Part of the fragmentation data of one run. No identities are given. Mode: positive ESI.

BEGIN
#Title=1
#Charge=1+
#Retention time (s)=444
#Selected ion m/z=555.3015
#Peak m/z	int
76.9498	0.01
85.1015	0.03
89.0597	0.09
90.0635	0.02
91.9018	0.02
91.9070	0.02
133.0863	0.05
134.0901	0.01
177.1128	0.02
275.2346	0.02
389.1270	0.03
401.1326	0.02
417.1601	1.00
457.1915	0.59
486.2310	0.26
555.3016	0.78
END

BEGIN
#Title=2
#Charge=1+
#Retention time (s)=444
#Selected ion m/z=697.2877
#Peak m/z	int
436.2862	0.06
479.2445	0.19
519.2413	0.05
551.2648	0.15
584.7118	0.06
595.2526	0.13
605.2371	0.07
609.2704	0.12
610.2780	0.47
619.2543	0.08
623.2558	0.05
637.2653	0.07
647.2443	0.10
679.2726	0.10
697.2870	1.00
END

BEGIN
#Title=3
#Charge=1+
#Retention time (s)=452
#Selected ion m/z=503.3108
#Peak m/z	int
113.0207	0.05
141.0161	0.03
159.1164	0.03
231.0479	0.31
232.2017	0.03
263.1989	0.21
503.3112	1.00
END

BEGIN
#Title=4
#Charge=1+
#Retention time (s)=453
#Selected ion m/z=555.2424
#Peak m/z	int
91.0575	0.15
127.0192	0.02
223.0633	0.08
224.0648	0.06
225.0430	0.06
226.0432	0.05
285.0100	0.06
286.0104	0.09
299.0615	0.08
300.0613	0.07
350.7488	0.02
355.0703	0.09
356.0699	0.18
372.1031	0.06
417.1586	0.03
481.3672	0.03
509.2303	0.04
511.2470	0.04
522.1984	0.03
537.2266	0.47
555.2364	1.00
END

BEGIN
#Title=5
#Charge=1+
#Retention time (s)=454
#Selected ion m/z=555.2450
#Peak m/z	int
91.0576	0.14
223.0640	0.13
224.0645	0.07
225.0433	0.06
226.0442	0.06
285.0101	0.08
286.0114	0.10
299.0623	0.08
300.0610	0.09
342.6733	0.02
355.0704	0.08
356.0702	0.20
371.1013	0.03
372.1023	0.06
373.0833	0.03
374.0859	0.02
417.1603	0.02
509.2321	0.05
515.2462	0.03
522.2051	0.02
537.2272	0.37
555.2369	1.00
END

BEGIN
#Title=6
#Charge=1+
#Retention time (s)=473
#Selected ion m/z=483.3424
#Peak m/z	int
80.9479	0.04
81.0700	0.06
102.8954	0.05
105.0698	0.05
123.1167	0.06
153.0521	0.13
171.0029	0.05
202.9833	0.06
229.2866	0.05
264.8413	0.05
343.2247	0.10
406.6539	0.05
425.8844	0.05
446.3435	0.06
483.3452	1.00
END

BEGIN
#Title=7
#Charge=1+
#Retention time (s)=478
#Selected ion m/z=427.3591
#Peak m/z	int
81.0701	0.51
83.0857	0.14
93.0699	0.12
95.0857	0.43
97.0650	1.00
107.0852	0.20
109.0649	0.92
109.1014	0.61
121.1013	0.16
123.0806	0.13
123.1169	0.24
133.1011	0.16
135.1169	0.17
137.1327	0.23
147.1169	0.12
149.1329	0.14
161.1327	0.11
163.1486	0.14
173.1325	0.11
391.3357	0.16
409.3476	0.36
427.3652	0.84
END

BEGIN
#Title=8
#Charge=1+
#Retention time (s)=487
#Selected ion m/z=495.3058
#Peak m/z	int
80.0029	0.02
249.8546	0.02
272.3000	0.02
292.7804	0.02
330.8594	0.02
355.2248	0.30
413.3419	0.04
495.3065	1.00
END

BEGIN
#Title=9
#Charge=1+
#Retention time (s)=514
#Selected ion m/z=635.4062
#Peak m/z	int
83.0858	0.05
89.0598	0.05
90.9770	0.08
161.0938	0.21
215.1046	1.00
226.9517	0.12
230.1289	0.09
237.1038	0.04
275.1418	0.07
275.8506	0.05
296.6913	0.05
307.1669	0.08
397.2499	0.19
413.2456	0.58
428.2686	0.82
635.4022	0.53
END

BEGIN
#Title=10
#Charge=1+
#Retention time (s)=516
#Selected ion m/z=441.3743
#Peak m/z	int
81.0701	0.17
83.0857	0.18
95.0856	0.36
97.0648	0.16
107.0852	0.16
109.1013	0.48
111.0809	0.30
119.0856	0.34
121.1012	0.28
123.1167	0.24
133.1011	0.20
135.1172	0.17
137.0962	0.17
137.1326	0.16
147.1169	0.24
149.1328	0.19
171.1169	0.19
187.1490	0.15
235.1701	0.31
405.3522	0.22
423.3635	1.00
441.3771	0.73
END

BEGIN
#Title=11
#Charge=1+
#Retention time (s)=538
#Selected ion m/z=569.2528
#Peak m/z	int
523.2089	0.01
537.2257	0.04
538.2344	1.00
539.2422	0.12
569.2530	0.73
END

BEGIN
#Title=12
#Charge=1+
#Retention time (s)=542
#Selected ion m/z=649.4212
#Peak m/z	int
78.8761	0.01
91.9050	0.01
109.1015	0.03
155.9749	0.02
161.0942	0.02
295.1672	0.12
310.1920	0.06
347.1978	0.16
362.2224	0.13
371.2342	0.03
461.3024	0.02
495.3258	0.02
601.0987	0.02
649.4229	1.00
END

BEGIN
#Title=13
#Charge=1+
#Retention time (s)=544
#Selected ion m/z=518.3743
#Peak m/z	int
249.0679	0.12
305.1302	0.34
361.1929	1.00
362.1969	0.01
363.2014	0.01
417.2554	0.56
458.3329	0.10
473.3180	0.45
END

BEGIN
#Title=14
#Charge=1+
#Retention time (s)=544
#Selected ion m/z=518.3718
#Peak m/z	int
249.0679	0.10
305.1304	0.32
361.1930	1.00
363.1976	0.01
417.2555	0.48
418.1947	0.01
448.2274	0.01
458.3331	0.09
473.3178	0.46
END

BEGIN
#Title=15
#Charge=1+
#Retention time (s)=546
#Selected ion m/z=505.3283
#Peak m/z	int
91.9024	0.03
218.1897	0.02
336.3093	0.02
354.2066	0.02
377.7369	0.02
464.3594	0.38
505.3287	1.00
END

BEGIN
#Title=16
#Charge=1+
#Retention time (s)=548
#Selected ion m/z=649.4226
#Peak m/z	int
91.9019	0.01
109.1012	0.01
161.0938	0.05
165.1271	0.02
211.1101	0.02
295.1671	0.93
305.1880	0.02
310.1906	0.47
331.2032	0.05
347.1540	0.03
347.1621	0.02
347.1983	0.97
362.2221	1.00
543.6934	0.02
620.7418	0.02
649.4226	0.46
END

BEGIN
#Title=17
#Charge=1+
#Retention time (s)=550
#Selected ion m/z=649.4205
#Peak m/z	int
85.9939	0.06
91.9057	0.07
161.0939	0.11
165.1272	0.11
173.8803	0.06
280.9924	0.07
295.1668	0.84
310.1913	0.47
331.2047	0.08
347.1986	0.77
362.2219	1.00
428.2641	0.07
429.7181	0.08
649.4221	0.99
END

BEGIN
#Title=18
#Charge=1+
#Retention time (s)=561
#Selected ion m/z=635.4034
#Peak m/z	int
81.0706	0.05
91.9041	0.05
96.8584	0.04
96.9887	0.05
124.8786	0.05
215.1044	0.09
230.1277	0.29
428.2732	0.06
455.2534	0.11
635.4064	1.00
END

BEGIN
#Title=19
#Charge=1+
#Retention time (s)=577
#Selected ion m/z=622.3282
#Peak m/z	int
297.0770	0.36
340.7436	0.06
344.0366	0.41
365.8170	0.07
376.1288	0.08
573.3582	1.00
604.3235	0.14
END

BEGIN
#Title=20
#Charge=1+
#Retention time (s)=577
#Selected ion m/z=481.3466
#Peak m/z	int
75.8866	0.03
83.0861	0.04
91.9048	0.04
153.0548	0.05
437.2040	0.05
463.3374	0.10
479.0774	0.04
481.3472	1.00
END

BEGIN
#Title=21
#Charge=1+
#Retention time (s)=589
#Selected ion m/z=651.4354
#Peak m/z	int
81.0701	0.03
151.0745	0.04
173.1975	0.03
173.2168	0.04
227.1403	0.04
297.1837	0.27
315.2270	0.22
321.1838	0.06
336.2039	0.05
347.1969	0.25
362.2206	0.17
409.0126	0.03
416.3207	0.03
535.6480	0.04
583.4655	0.20
651.4401	1.00
END

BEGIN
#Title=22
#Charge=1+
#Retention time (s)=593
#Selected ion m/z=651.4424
#Peak m/z	int
91.9060	0.02
101.1210	0.01
105.0025	0.01
121.1013	0.02
123.0792	0.02
161.0932	0.02
181.9283	0.02
217.9395	0.02
227.1412	0.02
297.1488	0.02
297.1826	0.43
297.2144	0.03
312.2069	0.05
315.2275	0.10
331.2045	0.02
336.2035	0.02
347.1983	0.30
362.2229	0.21
447.6597	0.02
583.4679	0.09
651.4435	1.00
END

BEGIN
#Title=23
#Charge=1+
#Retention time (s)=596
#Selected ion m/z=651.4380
#Peak m/z	int
198.9845	0.03
227.1406	0.03
297.1827	0.70
312.2051	0.06
315.2270	0.11
347.1985	0.43
362.2233	0.27
422.4130	0.04
477.1803	0.03
493.8066	0.05
583.4697	0.07
651.4396	1.00
END

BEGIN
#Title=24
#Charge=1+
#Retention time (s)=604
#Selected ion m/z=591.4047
#Peak m/z	int
81.0702	0.02
116.1469	0.02
174.1017	0.21
191.0408	0.02
196.0834	0.02
204.7904	0.02
230.2740	0.02
415.7821	0.02
591.4069	1.00
END

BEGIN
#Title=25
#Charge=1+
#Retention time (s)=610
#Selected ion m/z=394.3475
#Peak m/z	int
90.9767	0.14
91.9042	0.05
158.9641	0.10
235.2009	0.04
394.3479	1.00
END

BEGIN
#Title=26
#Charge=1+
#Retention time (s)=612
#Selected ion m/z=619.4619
#Peak m/z	int
81.0700	0.76
93.0698	0.58
95.0855	0.96
105.0701	0.83
107.0858	0.63
119.0859	0.59
121.1014	0.59
123.1172	0.44
149.1330	0.61
244.7683	0.45
258.9715	0.44
269.9677	0.46
307.1881	1.00
END

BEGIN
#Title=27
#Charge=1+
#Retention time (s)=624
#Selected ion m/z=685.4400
#Peak m/z	int
81.0702	0.07
91.9050	0.12
107.0848	0.07
112.9359	0.06
142.8735	0.05
151.8600	0.06
171.7933	0.07
182.1615	0.06
193.1202	0.73
237.1103	0.10
241.9385	0.06
290.1413	0.07
310.2343	0.06
381.2417	0.13
490.2167	0.07
606.8643	0.07
655.4688	0.08
685.4478	1.00
END

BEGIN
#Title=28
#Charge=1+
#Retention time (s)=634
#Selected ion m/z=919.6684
#Peak m/z	int
91.9001	0.06
95.0857	0.09
96.0902	0.05
102.9314	0.05
158.1515	0.05
303.2555	0.07
311.1758	0.05
321.1680	0.81
361.2003	0.09
461.4644	0.06
637.4030	0.27
641.4398	0.19
718.6716	0.06
919.6641	1.00
END

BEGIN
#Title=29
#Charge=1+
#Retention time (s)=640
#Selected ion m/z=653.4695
#Peak m/z	int
81.0700	0.12
93.0700	0.06
95.0856	0.11
107.0855	0.06
109.1015	0.13
119.0856	0.07
133.1015	0.09
147.1171	0.08
149.1341	0.06
250.8902	0.06
337.2046	0.05
341.2107	0.11
398.7512	0.06
653.4750	1.00
END

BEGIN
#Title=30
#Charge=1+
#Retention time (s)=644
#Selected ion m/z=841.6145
#Peak m/z	int
92.0562	0.03
95.0856	0.06
137.0595	0.09
158.9421	0.03
197.0812	0.02
221.1165	0.03
293.1360	0.58
333.1681	0.04
410.7114	0.03
515.0547	0.03
585.3762	0.17
587.3918	0.11
688.4087	0.03
790.5051	0.03
795.2881	0.03
841.6141	1.00
END

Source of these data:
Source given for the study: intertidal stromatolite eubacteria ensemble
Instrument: Q Exactive
Study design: Stromatolite samples from an intertidal pool were profiled by LC-MS/MS for natural products. Four subsamples (flags) were extracted, and one bulk extract was separated into C18 flash chromatography fractions.
Preparation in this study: Stromatolite extracts and Combiflash C18 fractions analysed by LC-MS/MS on a Q Exactive.
Setting: intertidal pool
Project: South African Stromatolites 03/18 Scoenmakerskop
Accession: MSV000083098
